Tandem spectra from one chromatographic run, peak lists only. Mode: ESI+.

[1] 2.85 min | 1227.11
strong (>30%): 306.09 308.09
medium (5-30%): 307.09 309.09
weak (<5%): 289.06 212.05 417.12 145.07 124.49 75.89 160.05 199.04 177.01 984.14 1182.04 1029.46 829.43 868.74 1034.13 329.05 347.12 859.71

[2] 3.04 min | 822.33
strong (>30%): 544.18 397.09 321.08 361.07 279.14 379.08
medium (5-30%): 130.09 545.18 527.17 333.08 181.08 526.17 280.15 322.08 148.09 636.35 380.08 381.08 362.08 398.11 52.18 415.10

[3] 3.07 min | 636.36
strong (>30%): 636.35
medium (5-30%): 618.34
weak (<5%): 488.27 619.35 487.27 636.27 298.63 456.57 341.20 346.15 315.53 489.25 442.07 466.19 210.58 338.20 466.23 286.13 373.11 633.36 313.20 457.20

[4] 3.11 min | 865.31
strong (>30%): 444.15 446.15
medium (5-30%): 445.15 447.14
weak (<5%): 450.24 865.29

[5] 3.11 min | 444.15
strong (>30%): 444.14
medium (5-30%): 163.14 225.08 444.31 284.17 350.20 200.04 444.23
weak (<5%): 345.15 253.12 444.44 298.20 331.19 132.10 192.94 369.15

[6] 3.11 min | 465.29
strong (>30%): 465.29 241.98 243.98 272.15
medium (5-30%): 174.10 364.20 365.20 213.95 273.15 271.14 215.95 213.99 135.07 324.04 175.11 109.04 136.07
weak (<5%): 163.06 242.98 215.99 147.09 187.95

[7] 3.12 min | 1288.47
strong (>30%): 444.15 446.14
medium (5-30%): 445.15 865.30 867.30 866.30 868.30 447.15
weak (<5%): 869.30

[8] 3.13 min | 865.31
strong (>30%): 444.15 446.14
medium (5-30%): 445.15 447.14
weak (<5%): 865.29 450.23

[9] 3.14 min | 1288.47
strong (>30%): 444.14 865.29
medium (5-30%): 445.15 867.30 446.14 866.30 868.30 447.14 869.30 871.30 445.20
weak (<5%): 170.09 865.39 1276.92 446.03 1212.23 1267.51 812.94 406.98 445.28 450.24 804.50

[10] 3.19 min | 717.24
strong (>30%): 296.07
medium (5-30%): 444.15 297.07 446.14 128.99 445.14 558.72 193.13 298.07 489.00 445.25 183.37 245.13 606.30 117.23 129.98 348.73 688.97 333.03 375.18 443.21 299.07

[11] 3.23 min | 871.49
strong (>30%): 447.24
medium (5-30%): 448.24 327.16
weak (<5%): 449.24 328.16

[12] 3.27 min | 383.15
strong (>30%): 383.15
weak (<5%): 263.06 342.16 360.15 171.08 362.18 347.11 251.15 147.10 161.10 253.97 381.21 290.77 195.11 247.09 342.62 217.11 347.31 179.08

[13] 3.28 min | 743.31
strong (>30%): 383.15
medium (5-30%): 384.15 401.16 402.16 385.15
weak (<5%): 382.92 743.31

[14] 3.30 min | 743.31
strong (>30%): 383.15
medium (5-30%): 401.16 384.15 402.16 354.31 462.57 641.24 136.04 687.51 668.46 382.16 497.18 264.13 156.75 503.12 562.18 230.06 236.04 362.12 385.16 734.22
weak (<5%): 743.30

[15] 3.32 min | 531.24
strong (>30%): 531.23 346.12 388.14
medium (5-30%): 136.04 347.12 406.16 178.06 389.14 188.06 199.02 371.45 303.11 287.15 509.24 348.09 232.04 259.16 327.16 179.09 135.08 338.15 348.01

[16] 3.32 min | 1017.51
strong (>30%): 509.25
medium (5-30%): 384.17 510.26 1017.49 511.25 385.18
weak (<5%): 781.52 974.53 386.17 384.32 237.07 509.14 944.01 283.00 503.83 888.70 699.08

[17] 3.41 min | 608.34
strong (>30%): 608.33
medium (5-30%): 279.17 404.21 260.18 428.25 155.12 163.07 429.26 438.09
weak (<5%): 109.07 298.14 304.21 608.05 285.21 333.26 113.10 148.05 335.13 360.87 114.12 160.07 306.03

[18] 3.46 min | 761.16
strong (>30%): 412.04 304.00 414.04 761.16
medium (5-30%): 413.05 305.99 313.99 315.99 415.05 305.00 392.04 394.05 207.00
weak (<5%): 67.77 259.01 286.00 315.00 274.05 306.99 331.51 287.16 412.11

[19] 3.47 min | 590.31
strong (>30%): 590.30
medium (5-30%): 350.13 338.08 200.07
weak (<5%): 534.23 239.03 48.83 261.19 372.11 374.60 462.69 321.10 277.93 574.11 153.15 462.27 224.06 230.15 240.03 313.99 572.29 590.22

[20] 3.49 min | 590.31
strong (>30%): 590.30
weak (<5%): 261.19 338.08 517.21 303.21 439.25 572.29 200.07 259.19 534.24 304.21 339.09 518.22 573.29 206.15 456.27 590.59 587.80 340.09 354.11 372.22 347.24

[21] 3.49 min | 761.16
strong (>30%): 412.04 761.16 414.04 305.99 313.99
medium (5-30%): 304.00 413.05 288.00 217.00 315.99 415.04 635.10 305.00 210.20 315.00 392.03 209.00 218.98 163.43 135.01 288.92 303.21

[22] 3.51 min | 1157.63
strong (>30%): 590.30 591.30
medium (5-30%): 592.31
weak (<5%): 1157.61 593.30 594.31

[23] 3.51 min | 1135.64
strong (>30%): 568.32 569.32
medium (5-30%): 330.11 570.32 467.24
weak (<5%): 571.33 468.24 331.12 570.41

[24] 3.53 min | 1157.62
strong (>30%): 590.30 591.31
medium (5-30%): 412.13 592.30 590.39 413.13 379.56 591.38 773.18 358.82 496.25 576.67 593.30
weak (<5%): 376.87 586.16 769.27 462.88 497.11 592.11 573.73 1157.61 594.45

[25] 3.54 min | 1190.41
strong (>30%): 412.13 413.12
medium (5-30%): 801.26 304.09 802.27 413.23 412.71 761.74 798.27 414.14 432.14 803.27 805.04 149.03 430.14

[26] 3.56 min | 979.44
strong (>30%): 590.30 591.31
medium (5-30%): 592.30 630.23 455.09 242.92 853.45 880.19 734.28 413.15 611.35 728.35 673.69 821.66 563.65
weak (<5%): 299.19 591.39 522.22 593.30

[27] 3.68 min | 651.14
strong (>30%): 337.06
medium (5-30%): 338.06 355.07 337.12 315.08 340.06 356.07 525.17 509.09 72.92 135.01 343.00
weak (<5%): 564.84 250.89 335.90 236.10 509.22 353.87 365.09 445.82 651.12 302.11

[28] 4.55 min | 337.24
strong (>30%): 337.23
weak (<5%): 227.90 248.62 256.92 279.87 337.12 337.20 237.14 156.93 335.18 220.90 241.14

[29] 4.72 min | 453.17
strong (>30%): 453.17
weak (<5%): 261.02 302.54 368.86 375.82 452.81 98.56 379.00 401.79 423.57 451.20

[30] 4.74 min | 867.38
strong (>30%): 453.17
medium (5-30%): 454.17 455.17 456.17 453.25 793.72
weak (<5%): 392.72 450.24 458.10 366.95 412.39 337.90 745.16 769.93 407.25 741.34 438.19 752.58 770.14 437.19 249.18 336.01

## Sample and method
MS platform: maXis
Preparation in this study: Compounds in DMSO at 10 mM, pooled from plate wells, analysed by LC-MS/MS on a maXis qTOF.
Source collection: NIH clinical collection plate
Extract: DMSO
Run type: standard
Material: pooled drug library compounds in DMSO
Dataset: FDA(Selleckchemicals) NIHcollectionIandII
Accession: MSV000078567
